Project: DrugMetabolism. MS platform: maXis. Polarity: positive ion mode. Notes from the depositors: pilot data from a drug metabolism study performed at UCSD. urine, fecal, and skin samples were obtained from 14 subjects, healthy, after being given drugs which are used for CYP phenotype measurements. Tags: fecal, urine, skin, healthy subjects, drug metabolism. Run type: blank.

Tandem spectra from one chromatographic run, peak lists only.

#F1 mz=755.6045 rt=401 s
# m/z;Rel. Int.
117.088;0.118
157.096;0.110
175.129;0.091
185.117;0.122
191.146;0.091
215.145;0.085
287.186;0.106
331.235;0.140
337.100;0.087
389.257;0.100
438.286;0.148
467.309;0.126
468.303;0.089
505.337;0.106
525.347;0.177
603.407;0.085
753.628;0.120
755.604;1.000

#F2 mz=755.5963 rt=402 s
# m/z;Rel. Int.
99.073;0.060
175.132;0.102
215.148;0.069
227.808;0.052
228.155;0.068
247.826;0.111
267.175;0.068
272.173;0.069
273.181;0.108
286.855;0.082
313.706;0.060
337.103;0.089
436.272;0.055
438.793;0.092
467.312;0.074
525.349;0.099
554.852;0.055
755.601;1.000

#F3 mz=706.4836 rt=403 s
# m/z;Rel. Int.
166.127;0.034
173.111;0.044
219.212;0.027
239.171;0.040
243.096;0.037
244.168;0.040
283.213;0.032
283.262;0.039
290.154;0.028
319.177;0.038
337.107;0.065
365.137;1.000
366.140;0.200
367.138;0.034
419.927;0.028
451.428;0.027
704.495;0.030
706.485;0.501

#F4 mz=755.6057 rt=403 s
# m/z;Rel. Int.
123.089;0.095
173.121;0.190
175.132;0.182
233.171;0.147
272.181;0.097
273.186;0.170
313.205;0.145
409.262;0.190
438.789;0.110
467.807;0.170
496.816;0.110
554.364;0.132
583.388;0.100
603.411;0.125
679.474;0.100
692.021;0.097
753.607;0.110
755.603;1.000

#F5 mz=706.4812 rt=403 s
# m/z;Rel. Int.
117.087;0.098
137.106;0.046
166.124;0.058
175.130;0.065
195.149;0.034
215.142;0.030
233.177;0.048
262.136;0.032
283.261;0.050
337.108;0.054
365.136;1.000
366.141;0.187
398.395;0.030
467.298;0.038
554.380;0.041
704.522;0.045
704.844;0.057
706.483;0.451

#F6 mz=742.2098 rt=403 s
# m/z;Rel. Int.
87.040;0.141
99.074;0.200
108.083;0.157
115.072;0.283
117.088;1.000
137.102;0.166
157.118;0.329
166.129;0.225
175.129;0.782
176.134;0.259
195.153;0.157
204.155;0.261
207.120;0.203
224.168;0.138
233.172;0.357
291.215;0.428
300.020;0.123
349.256;0.172

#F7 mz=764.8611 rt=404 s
# m/z;Rel. Int.
99.078;0.178
117.090;0.436
157.117;0.178
159.135;0.174
175.128;0.593
186.121;0.207
198.991;0.137
233.176;0.154
317.893;0.133
360.249;0.137
365.139;0.154
380.267;0.137
393.237;0.145
407.300;0.158
409.764;0.141
473.779;0.133
763.205;0.141
764.857;1.000

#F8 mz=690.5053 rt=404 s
# m/z;Rel. Int.
108.082;0.833
117.087;1.000
137.106;0.594
157.102;0.194
157.120;0.431
166.126;0.340
175.134;0.490
185.112;0.240
186.122;0.309
215.155;0.274
233.173;0.712
253.843;0.260
264.188;0.191
273.193;0.271
282.215;0.226
292.218;0.243
389.245;0.229
679.463;0.194

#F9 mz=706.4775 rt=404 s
# m/z;Rel. Int.
117.092;0.113
166.118;0.042
175.145;0.048
203.108;0.062
234.111;0.048
244.166;0.076
283.261;0.088
316.232;0.048
344.898;0.044
365.137;1.000
366.136;0.274
367.142;0.070
438.285;0.058
439.281;0.045
505.332;0.057
619.392;0.054
652.559;0.053
706.482;0.595

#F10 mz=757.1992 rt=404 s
# m/z;Rel. Int.
99.077;0.242
157.124;0.135
186.122;0.138
290.725;0.141
305.876;0.171
325.214;0.156
337.106;0.183
342.220;0.174
438.284;0.174
467.302;0.193
487.328;0.153
496.333;0.339
525.338;0.165
563.373;0.131
661.456;0.135
749.000;0.122
755.519;0.122
755.604;1.000

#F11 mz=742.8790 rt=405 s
# m/z;Rel. Int.
87.041;0.222
99.076;0.249
101.092;0.233
108.084;0.496
115.073;0.434
117.088;1.000
137.106;0.583
157.117;0.125
166.129;0.539
175.133;0.602
204.153;0.211
232.163;0.119
233.175;0.808
291.212;0.122
425.316;0.168
433.294;0.171
483.342;0.133
739.612;0.130

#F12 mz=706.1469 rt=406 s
# m/z;Rel. Int.
99.077;0.044
101.093;0.026
108.083;0.064
117.088;0.092
137.105;0.026
157.119;0.023
166.128;0.024
175.132;0.043
193.773;0.021
233.172;0.049
267.175;0.032
283.263;0.068
291.214;0.022
337.104;0.023
365.136;1.000
366.140;0.214
367.140;0.024
706.150;0.708

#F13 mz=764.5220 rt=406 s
# m/z;Rel. Int.
117.087;0.247
137.113;0.091
159.135;0.084
166.127;0.148
175.132;0.170
183.075;0.148
215.164;0.094
233.179;0.242
244.159;0.091
283.263;0.119
337.099;0.123
380.245;0.104
385.721;0.099
403.278;0.096
430.283;0.084
467.315;0.138
496.833;0.084
764.523;1.000

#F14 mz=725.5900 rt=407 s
# m/z;Rel. Int.
137.103;0.068
233.175;0.082
309.266;0.070
311.295;0.100
313.283;0.090
318.062;0.082
366.147;0.076
423.185;0.076
439.202;0.082
495.268;0.157
551.336;0.127
607.389;0.160
608.400;0.160
663.443;0.368
664.452;0.184
686.437;0.094
687.411;0.070
725.587;1.000

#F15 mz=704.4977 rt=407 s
# m/z;Rel. Int.
108.083;0.135
117.089;0.031
154.056;0.033
155.074;0.036
193.769;0.035
204.082;0.034
224.172;0.032
235.164;0.036
283.273;0.120
291.213;0.038
365.088;0.031
365.134;1.000
366.135;0.092
367.134;0.034
389.252;0.040
482.241;0.036
541.275;0.043
704.489;0.049

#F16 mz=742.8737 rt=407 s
# m/z;Rel. Int.
101.093;0.272
108.084;0.319
115.072;0.169
117.089;1.000
137.107;0.232
157.118;0.123
160.137;0.098
166.125;0.450
175.135;0.766
176.131;0.117
195.147;0.169
233.176;0.458
234.177;0.098
262.206;0.155
291.218;0.128
349.262;0.106
427.258;0.098
739.592;0.131

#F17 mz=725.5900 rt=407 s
# m/z;Rel. Int.
193.199;0.055
255.136;0.052
291.162;0.070
327.075;0.070
337.107;0.077
397.356;0.071
464.772;0.084
551.327;0.148
607.388;0.186
608.391;0.148
663.455;0.407
664.457;0.286
664.644;0.066
665.457;0.075
685.434;0.186
709.738;0.064
723.038;0.054
725.588;1.000

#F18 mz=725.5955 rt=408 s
# m/z;Rel. Int.
175.128;0.081
215.819;0.061
293.097;0.061
297.088;0.057
321.125;0.077
409.183;0.058
411.369;0.067
495.265;0.074
551.317;0.058
551.346;0.061
607.392;0.241
647.052;0.058
663.454;0.379
664.454;0.221
665.457;0.192
685.427;0.192
686.441;0.083
725.589;1.000

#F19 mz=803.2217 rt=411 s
# m/z;Rel. Int.
81.063;0.088
115.073;0.127
117.096;0.077
166.125;0.093
175.132;0.257
233.176;0.098
244.157;0.070
247.049;0.062
349.261;0.068
523.239;0.077
554.898;0.071
610.111;0.073
641.938;0.070
644.292;0.068
789.754;0.080
801.221;0.075
801.589;0.073
803.217;1.000

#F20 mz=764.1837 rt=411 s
# m/z;Rel. Int.
101.093;0.216
117.087;0.526
175.132;0.369
193.783;0.102
194.108;0.105
232.112;0.213
233.172;0.165
234.180;0.113
262.126;0.111
283.275;0.119
390.250;0.148
409.273;0.116
496.328;0.111
641.944;0.191
737.508;0.208
761.571;0.140
762.537;0.135
764.190;1.000

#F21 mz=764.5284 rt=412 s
# m/z;Rel. Int.
87.039;0.169
99.078;0.116
117.088;0.176
137.107;0.181
157.125;0.100
175.133;0.176
186.124;0.132
233.177;0.188
283.270;0.109
325.217;0.125
467.313;0.134
574.386;0.106
622.412;0.104
670.460;0.155
730.107;0.102
737.507;0.150
762.527;0.134
764.522;1.000

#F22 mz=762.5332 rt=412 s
# m/z;Rel. Int.
99.077;0.278
115.071;0.381
117.087;1.000
133.081;0.349
157.120;0.468
186.122;0.333
213.786;0.278
233.136;0.286
233.176;0.302
291.217;0.349
311.708;0.357
421.223;0.302
444.262;0.357
447.292;0.302
467.801;0.556
505.343;0.317
623.033;0.294
739.525;0.278

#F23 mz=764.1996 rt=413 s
# m/z;Rel. Int.
87.043;0.105
99.074;0.099
108.084;0.227
117.088;0.196
175.131;0.129
204.146;0.119
233.172;0.192
247.831;0.126
251.815;0.111
283.264;0.190
302.209;0.089
304.216;0.087
358.196;0.083
612.382;0.095
640.425;0.091
762.531;0.115
762.569;0.107
764.190;1.000

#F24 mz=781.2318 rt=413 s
# m/z;Rel. Int.
87.039;0.134
99.079;0.128
101.092;0.128
108.084;0.233
115.071;0.321
117.088;1.000
137.103;0.126
157.118;0.104
159.128;0.112
166.126;0.094
175.129;0.471
231.159;0.190
233.174;0.489
302.209;0.115
407.299;0.110
452.322;0.107
467.309;0.107
496.826;0.094

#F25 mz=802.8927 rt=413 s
# m/z;Rel. Int.
99.078;0.105
117.089;0.434
157.121;0.113
175.129;0.137
176.123;0.121
233.177;0.371
291.178;0.111
309.219;0.137
331.209;0.142
357.194;0.105
464.297;0.108
525.335;0.174
612.919;0.116
621.419;0.105
755.992;0.153
780.084;0.108
795.540;0.105
802.883;1.000

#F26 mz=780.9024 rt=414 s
# m/z;Rel. Int.
87.040;0.159
99.075;0.240
101.092;0.169
108.083;0.279
117.088;1.000
137.105;0.263
157.120;0.153
166.128;0.331
175.130;0.555
176.133;0.136
195.144;0.192
233.171;0.273
291.218;0.286
318.228;0.153
349.255;0.179
380.253;0.153
425.315;0.185
496.832;0.179

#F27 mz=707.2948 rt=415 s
# m/z;Rel. Int.
117.089;0.049
157.121;0.053
175.138;0.068
219.125;0.038
244.164;0.038
267.172;0.036
291.218;0.036
337.107;0.046
340.930;0.038
349.850;0.036
363.918;0.038
365.136;1.000
366.138;0.454
506.332;0.040
552.039;0.036
690.038;0.042
699.821;0.040
704.832;0.054

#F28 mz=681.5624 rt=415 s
# m/z;Rel. Int.
99.077;0.019
101.091;0.014
108.081;0.026
115.073;0.025
117.087;0.054
175.132;0.050
195.144;0.015
204.151;0.015
231.163;0.016
233.176;0.050
262.198;0.012
291.216;0.013
337.104;0.504
338.107;0.057
365.137;1.000
366.140;0.219
367.153;0.022
681.564;0.150

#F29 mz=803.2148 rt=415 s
# m/z;Rel. Int.
99.080;0.100
115.072;0.167
117.087;0.367
159.137;0.117
166.125;0.214
175.134;0.319
233.174;0.160
244.171;0.124
273.185;0.150
291.212;0.231
467.808;0.126
554.375;0.102
603.426;0.102
796.547;0.100
801.228;0.176
801.576;0.148
801.650;0.162
803.220;1.000

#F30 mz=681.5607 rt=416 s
# m/z;Rel. Int.
87.040;0.019
99.076;0.015
108.082;0.021
115.073;0.014
117.088;0.092
137.105;0.030
157.128;0.011
166.125;0.020
175.132;0.038
195.147;0.012
233.176;0.043
337.051;0.017
337.106;0.416
338.110;0.094
365.136;1.000
366.142;0.222
367.141;0.036
681.562;0.169

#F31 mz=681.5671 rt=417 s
# m/z;Rel. Int.
99.077;0.017
108.083;0.027
117.088;0.060
137.104;0.035
175.132;0.035
233.177;0.022
337.104;0.380
338.113;0.050
365.138;1.000
366.141;0.142
367.145;0.030
367.172;0.014
367.265;0.012
513.258;0.019
542.391;0.013
625.391;0.033
679.575;0.015
681.562;0.168

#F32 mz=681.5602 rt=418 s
# m/z;Rel. Int.
108.082;0.038
115.074;0.020
117.089;0.031
123.037;0.012
137.106;0.022
175.131;0.042
233.176;0.016
337.105;0.461
338.111;0.103
365.074;0.015
365.136;1.000
366.140;0.191
367.140;0.030
368.140;0.012
569.318;0.037
625.380;0.047
626.391;0.022
681.561;0.127

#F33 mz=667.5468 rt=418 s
# m/z;Rel. Int.
284.264;0.088
301.260;0.067
311.300;0.084
351.182;0.072
356.214;0.084
370.352;0.069
439.208;0.162
496.266;0.072
551.331;0.112
552.332;0.069
607.402;0.160
608.371;0.084
608.408;0.116
609.396;0.135
622.003;0.069
664.454;0.358
665.461;0.072
667.548;1.000

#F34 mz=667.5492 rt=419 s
# m/z;Rel. Int.
117.085;0.047
181.081;0.050
365.138;0.054
369.093;0.042
388.201;0.041
439.214;0.046
440.209;0.103
551.327;0.108
552.334;0.132
553.337;0.044
607.392;0.210
608.390;0.119
609.388;0.059
643.592;0.102
664.458;0.165
665.412;0.066
665.456;0.077
667.547;1.000

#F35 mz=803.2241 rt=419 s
# m/z;Rel. Int.
115.071;0.189
117.089;0.268
137.106;0.138
157.121;0.103
166.125;0.136
175.132;0.178
204.152;0.090
215.167;0.099
224.176;0.134
233.177;0.111
267.177;0.109
505.337;0.176
563.389;0.086
799.574;0.088
800.493;0.103
801.220;0.088
801.562;0.243
803.221;1.000

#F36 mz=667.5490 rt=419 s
# m/z;Rel. Int.
173.001;0.043
177.002;0.043
263.141;0.046
351.180;0.043
384.138;0.043
462.970;0.046
495.266;0.047
512.000;0.049
551.335;0.080
552.353;0.082
607.391;0.058
608.393;0.143
633.344;0.051
643.568;0.058
664.449;0.110
665.461;0.047
665.957;0.048
667.548;1.000

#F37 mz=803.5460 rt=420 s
# m/z;Rel. Int.
99.078;0.310
108.085;0.369
115.072;0.566
117.091;0.708
175.135;0.524
213.117;0.232
224.171;0.536
293.706;0.244
323.179;0.220
367.270;0.310
386.218;0.339
467.312;0.226
473.285;0.256
563.363;0.238
764.522;0.268
795.549;0.310
801.570;0.673
803.547;1.000

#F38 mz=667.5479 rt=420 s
# m/z;Rel. Int.
108.081;0.053
285.033;0.059
337.138;0.049
345.183;0.043
351.135;0.058
365.136;0.093
372.064;0.044
425.221;0.044
496.269;0.056
551.335;0.044
552.328;0.068
579.982;0.044
608.389;0.133
643.581;0.071
664.450;0.107
665.446;0.064
665.570;0.050
667.547;1.000

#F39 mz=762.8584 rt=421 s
# m/z;Rel. Int.
81.028;0.731
108.085;0.507
115.073;0.702
117.036;0.567
175.133;1.000
195.151;0.657
204.154;0.717
213.092;0.522
233.178;0.836
247.826;0.522
263.130;0.567
310.184;0.552
438.279;0.776
438.811;0.612
445.232;0.985
446.231;0.522
554.378;0.537
698.970;0.582

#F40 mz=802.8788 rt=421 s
# m/z;Rel. Int.
87.038;0.202
117.088;0.326
157.120;0.153
175.134;0.433
186.124;0.134
215.190;0.124
233.181;0.189
271.126;0.127
467.326;0.150
467.806;0.143
522.857;0.127
563.375;0.124
583.394;0.127
679.456;0.163
737.479;0.143
795.550;0.179
796.997;0.127
802.872;1.000

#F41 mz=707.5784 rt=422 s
# m/z;Rel. Int.
99.077;0.035
157.121;0.043
166.126;0.032
178.989;0.032
215.157;0.067
228.815;0.035
233.178;0.042
244.168;0.032
267.172;0.039
337.105;0.042
365.051;0.039
365.137;1.000
366.142;0.255
367.140;0.043
397.182;0.032
563.374;0.033
699.431;0.037
707.579;0.192

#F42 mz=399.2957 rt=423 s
# m/z;Rel. Int.
115.962;1.000
117.958;0.423
135.056;0.235
199.076;0.316
207.948;0.228
299.163;0.262
331.933;0.221
332.964;0.228
337.993;0.356
338.982;0.201
356.995;0.309
357.998;0.362
368.000;0.913
377.007;0.269
378.006;0.470
380.014;0.248
387.011;0.255
387.999;0.262

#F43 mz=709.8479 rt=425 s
# m/z;Rel. Int.
89.048;0.023
99.070;0.028
117.089;0.043
123.036;0.022
166.128;0.027
175.151;0.026
183.079;0.024
193.002;0.023
293.222;0.031
311.895;0.027
365.136;1.000
366.139;0.272
367.140;0.056
505.337;0.027
706.155;0.109
706.480;0.049
707.150;0.059
707.589;0.277

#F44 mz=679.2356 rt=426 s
# m/z;Rel. Int.
217.126;0.010
221.111;0.013
235.146;0.010
277.945;0.012
283.263;0.032
337.104;0.361
338.106;0.111
362.201;0.012
365.137;1.000
365.201;0.014
366.142;0.192
367.142;0.045
371.249;0.011
595.985;0.011
604.504;0.011
648.569;0.011
661.322;0.012
677.550;0.012

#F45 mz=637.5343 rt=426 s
# m/z;Rel. Int.
87.043;0.067
89.068;0.075
111.079;0.080
161.025;0.060
170.113;0.080
171.135;0.070
223.061;0.096
287.139;0.070
321.010;0.063
325.207;0.181
337.102;0.084
343.060;0.094
505.357;0.089
553.929;0.067
561.494;0.063
575.076;0.065
617.366;0.065
637.537;1.000

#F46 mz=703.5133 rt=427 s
# m/z;Rel. Int.
108.086;0.090
115.070;0.082
117.086;0.205
137.104;0.117
175.130;0.090
291.215;0.055
295.146;0.065
302.208;0.067
305.870;0.076
309.274;0.159
337.234;0.067
363.257;0.065
365.138;1.000
366.140;0.076
464.345;0.055
575.291;0.055
660.870;0.057
701.565;0.059

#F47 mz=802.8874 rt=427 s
# m/z;Rel. Int.
87.045;0.156
99.079;0.189
108.083;0.261
115.070;0.122
117.086;0.178
166.128;0.120
175.130;0.193
233.169;0.122
383.262;0.093
389.270;0.075
416.238;0.104
461.002;0.083
525.353;0.232
575.511;0.087
785.575;0.095
795.536;0.098
796.553;0.098
802.887;1.000

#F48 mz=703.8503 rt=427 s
# m/z;Rel. Int.
87.041;0.068
108.081;0.140
117.087;0.343
135.098;0.055
157.124;0.044
175.124;0.130
215.162;0.060
231.156;0.064
233.172;0.053
234.180;0.054
289.198;0.039
337.098;0.048
338.113;0.077
365.139;1.000
366.139;0.085
425.313;0.056
622.029;0.048
643.382;0.045

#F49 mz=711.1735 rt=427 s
# m/z;Rel. Int.
117.088;0.172
173.105;0.070
175.130;0.079
186.119;0.076
215.153;0.093
233.176;0.098
253.845;0.060
274.173;0.067
283.162;0.063
365.136;1.000
366.140;0.564
389.251;0.095
505.365;0.060
563.377;0.076
707.484;0.065
707.585;0.313
708.583;0.243
709.595;0.142

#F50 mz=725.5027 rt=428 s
# m/z;Rel. Int.
137.113;0.142
213.121;0.146
233.169;0.198
273.187;0.178
327.076;0.150
337.104;0.154
483.344;0.146
495.274;0.190
496.275;0.231
551.325;0.170
607.388;0.413
608.387;0.284
663.453;1.000
664.451;0.458
665.457;0.174
685.429;0.360
723.838;0.142
725.502;0.725

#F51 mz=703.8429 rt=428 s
# m/z;Rel. Int.
115.074;0.040
117.089;0.139
141.096;0.039
157.120;0.067
158.163;0.035
166.122;0.133
175.129;0.057
195.155;0.046
259.992;0.039
265.192;0.041
275.226;0.036
365.136;1.000
366.139;0.092
367.275;0.062
417.294;0.046
554.875;0.036
701.369;0.036
702.173;0.041

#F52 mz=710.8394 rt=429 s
# m/z;Rel. Int.
99.078;0.060
137.104;0.239
175.123;0.078
195.149;0.149
233.174;0.085
264.184;0.045
356.919;0.042
365.135;1.000
366.136;0.316
367.143;0.083
389.237;0.045
418.322;0.062
447.288;0.051
563.378;0.052
679.459;0.055
707.494;0.088
707.584;0.190
708.580;0.090

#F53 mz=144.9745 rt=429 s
# m/z;Rel. Int.
114.956;0.065
116.967;0.084
119.976;0.042
121.963;1.000
123.840;0.033
131.958;0.174
133.972;0.044
135.028;0.086
139.970;0.052
144.978;0.386

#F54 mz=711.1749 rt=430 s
# m/z;Rel. Int.
81.024;0.155
87.040;0.143
108.083;0.340
117.092;0.172
137.103;0.143
157.121;0.276
166.127;0.138
175.135;0.182
195.142;0.219
233.170;0.128
365.137;1.000
366.137;0.574
447.294;0.140
563.383;0.209
622.421;0.138
707.523;0.140
707.570;0.229
708.568;0.153

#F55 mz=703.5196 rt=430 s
# m/z;Rel. Int.
99.075;0.107
108.079;0.077
117.085;0.267
135.092;0.111
137.107;0.118
166.128;0.329
175.131;0.097
233.173;0.137
234.177;0.074
249.843;0.081
288.011;0.084
291.213;0.091
337.090;0.091
365.138;1.000
366.141;0.114
425.317;0.097
639.090;0.079
685.057;0.074

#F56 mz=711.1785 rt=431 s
# m/z;Rel. Int.
117.088;0.096
137.103;0.176
157.130;0.084
166.124;0.076
175.132;0.088
195.140;0.092
206.132;0.082
234.121;0.070
253.191;0.092
337.243;0.082
365.133;1.000
366.139;0.438
367.146;0.166
369.152;0.074
385.008;0.076
566.309;0.068
707.581;0.197
708.573;0.096

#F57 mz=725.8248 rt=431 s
# m/z;Rel. Int.
115.074;0.136
244.162;0.190
251.124;0.105
267.180;0.148
358.696;0.102
409.263;0.112
438.292;0.126
467.312;0.131
496.247;0.114
551.329;0.233
552.329;0.164
583.379;0.107
607.388;0.209
608.399;0.131
663.445;0.405
664.454;0.438
685.449;0.136
725.833;1.000

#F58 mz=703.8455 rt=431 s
# m/z;Rel. Int.
99.077;0.077
108.086;0.115
115.071;0.065
117.087;0.330
137.103;0.049
147.111;0.059
166.128;0.118
175.130;0.174
195.810;0.052
233.176;0.172
262.198;0.076
291.088;0.045
291.212;0.063
309.276;0.066
337.111;0.055
365.137;1.000
366.124;0.078
700.615;0.051

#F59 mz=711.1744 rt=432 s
# m/z;Rel. Int.
99.078;0.204
117.089;0.238
137.103;0.153
173.115;0.107
175.136;0.250
224.170;0.143
233.169;0.148
244.162;0.223
302.206;0.112
365.135;1.000
366.140;0.471
367.147;0.192
563.376;0.134
572.939;0.124
677.444;0.112
707.569;0.187
708.598;0.109
709.582;0.104

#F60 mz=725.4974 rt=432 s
# m/z;Rel. Int.
117.088;0.282
167.062;0.147
175.131;0.350
177.122;0.107
267.179;0.112
292.866;0.120
380.242;0.112
381.182;0.110
496.285;0.215
551.334;0.240
607.384;0.177
608.387;0.185
663.455;0.663
664.451;0.330
685.437;0.240
686.445;0.135
723.857;0.145
725.494;1.000
